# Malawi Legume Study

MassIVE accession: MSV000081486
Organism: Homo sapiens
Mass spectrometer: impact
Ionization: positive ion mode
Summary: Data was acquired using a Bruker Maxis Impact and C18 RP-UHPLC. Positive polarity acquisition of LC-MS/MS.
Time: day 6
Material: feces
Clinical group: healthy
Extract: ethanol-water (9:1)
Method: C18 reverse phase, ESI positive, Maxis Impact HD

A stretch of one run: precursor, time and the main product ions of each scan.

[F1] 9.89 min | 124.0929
83.064   1
84.049   2
105.049   1
107.062   1
124.091   100

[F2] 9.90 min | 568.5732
264.270   22
265.275   13
282.280   41
284.266   7
284.294   7
298.274   33
299.279   13
300.291   43
301.296   17
313.271   7
548.539   26
565.530   8
566.550   100
568.565   69

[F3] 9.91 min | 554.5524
95.097   7
163.087   6
206.856   7
268.285   6
269.280   6
282.288   12
300.290   14
311.297   5
550.629   7
551.358   5
551.633   100
552.533   12
552.628   27
554.553   32

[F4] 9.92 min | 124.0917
82.071   1
83.066   4
86.937   2
107.061   2
124.091   100

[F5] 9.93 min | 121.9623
83.066   100

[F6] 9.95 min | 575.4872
101.076   71
161.119   79
236.065   58
263.199   79
275.112   58
277.266   82
311.306   71
391.193   61
404.213   79
404.922   68
572.500   95
573.318   82
573.363   100
573.485   92

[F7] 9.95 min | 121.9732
121.081   6
121.972   100

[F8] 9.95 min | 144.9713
121.970   100
122.974   2
123.967   10
131.963   11

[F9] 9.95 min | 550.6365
255.183   2
266.280   3
278.291   2
296.291   2
298.348   16
299.345   3
300.289   4
472.965   2
509.011   2
534.978   2
548.470   2
548.603   4
548.858   2
550.630   100

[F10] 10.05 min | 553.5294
233.230   4
282.280   4
283.268   5
297.279   12
298.279   3
298.350   14
299.354   4
300.283   4
311.293   3
550.458   4
550.633   100
551.462   3
551.585   11
551.635   68

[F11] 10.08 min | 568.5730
264.266   28
282.282   19
283.285   15
298.277   24
299.289   9
300.291   48
301.295   9
310.316   10
311.313   10
312.329   15
313.274   9
530.535   12
566.553   100
568.567   79

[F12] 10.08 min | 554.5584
109.104   5
135.121   5
238.255   8
268.266   5
300.281   15
301.301   7
302.297   5
311.269   7
507.304   6
534.534   6
551.631   100
552.576   10
552.627   16
554.552   42

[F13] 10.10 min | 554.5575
278.294   5
296.325   5
298.285   8
298.345   8
299.349   13
300.292   15
311.290   6
511.300   5
550.616   7
551.582   6
551.641   100
551.836   5
552.532   13
552.642   28

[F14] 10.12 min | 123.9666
83.065   41
84.048   18
107.068   22
108.086   17
123.970   100

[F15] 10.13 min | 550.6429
123.115   19
125.029   22
152.082   16
205.092   19
210.121   20
297.278   19
298.345   100
374.964   23
379.250   16
394.692   20
547.448   18
547.554   23
548.319   17
548.543   22

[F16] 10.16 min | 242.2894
85.107   100
107.969   17
119.090   28
173.020   17
179.986   25
194.173   20
214.082   21

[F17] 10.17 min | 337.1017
155.957   8
165.129   8
166.166   6
191.069   5
230.958   4
317.042   5
317.132   5
335.193   13
335.220   10
335.246   12
335.277   6
337.101   100

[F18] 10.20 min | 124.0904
83.063   2
84.063   1
107.066   1
124.091   100

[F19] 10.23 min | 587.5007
121.102   4
182.977   5
186.961   4
266.293   7
278.137   4
283.283   4
309.222   5
432.353   4
529.397   4
584.549   6
585.264   6
585.489   7
585.541   7
587.502   100

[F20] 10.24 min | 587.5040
90.981   7
133.061   5
266.293   6
299.140   7
316.281   6
323.149   6
331.167   6
496.326   9
518.337   8
523.301   6
584.537   8
585.490   18
585.568   10
587.503   100

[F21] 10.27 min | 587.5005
90.061   2
123.094   2
164.913   2
209.189   2
243.029   2
254.128   2
268.307   2
317.288   2
380.301   2
553.337   2
567.430   2
584.560   7
584.710   2
587.501   100

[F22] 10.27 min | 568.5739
252.274   10
264.273   30
265.280   14
280.260   20
282.282   40
283.281   14
298.272   16
300.293   83
301.297   24
313.237   10
548.538   17
566.439   12
566.547   65
568.568   100

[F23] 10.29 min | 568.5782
252.270   8
264.267   24
265.269   24
280.262   13
282.278   28
298.277   22
300.288   78
301.293   32
312.327   12
313.237   10
547.552   8
551.559   8
565.543   15
566.552   100

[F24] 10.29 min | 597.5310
90.981   25
278.026   16
281.902   15
313.249   21
313.277   19
314.223   18
320.299   18
332.256   16
341.269   100
342.275   17
469.800   15
491.586   17
578.551   49
597.532   40

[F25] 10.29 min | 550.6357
158.965   22
264.237   21
284.269   17
298.349   100
299.348   25
300.293   64
312.306   20
314.317   15
530.361   17
530.863   17
537.537   15
540.993   15
547.495   31
548.617   15

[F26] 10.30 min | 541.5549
252.269   12
254.281   5
256.267   8
264.269   24
270.281   9
281.260   10
282.284   29
283.286   9
284.295   14
300.292   100
301.294   16
520.508   6
522.504   6
538.524   18

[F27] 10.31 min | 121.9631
95.061   100
105.076   83
106.074   66

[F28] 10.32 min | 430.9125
86.036   6
90.980   10
134.086   7
158.969   18
164.152   6
223.861   6
226.899   9
226.952   100
227.956   8
311.294   7
425.021   5
428.227   5
429.228   11
429.324   11

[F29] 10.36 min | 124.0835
83.066   100
105.957   25
121.098   23

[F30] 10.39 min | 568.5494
252.273   18
264.270   35
265.270   34
270.286   13
280.265   14
282.280   75
298.277   60
300.292   74
301.296   36
312.326   21
547.520   13
565.532   20
566.547   100
566.614   14

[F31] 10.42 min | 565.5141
95.089   20
226.959   10
236.240   10
264.272   100
265.265   27
282.280   61
283.273   27
298.286   13
300.295   50
312.330   12
530.522   12
548.529   19
562.516   10
562.544   12

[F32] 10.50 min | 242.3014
85.108   100
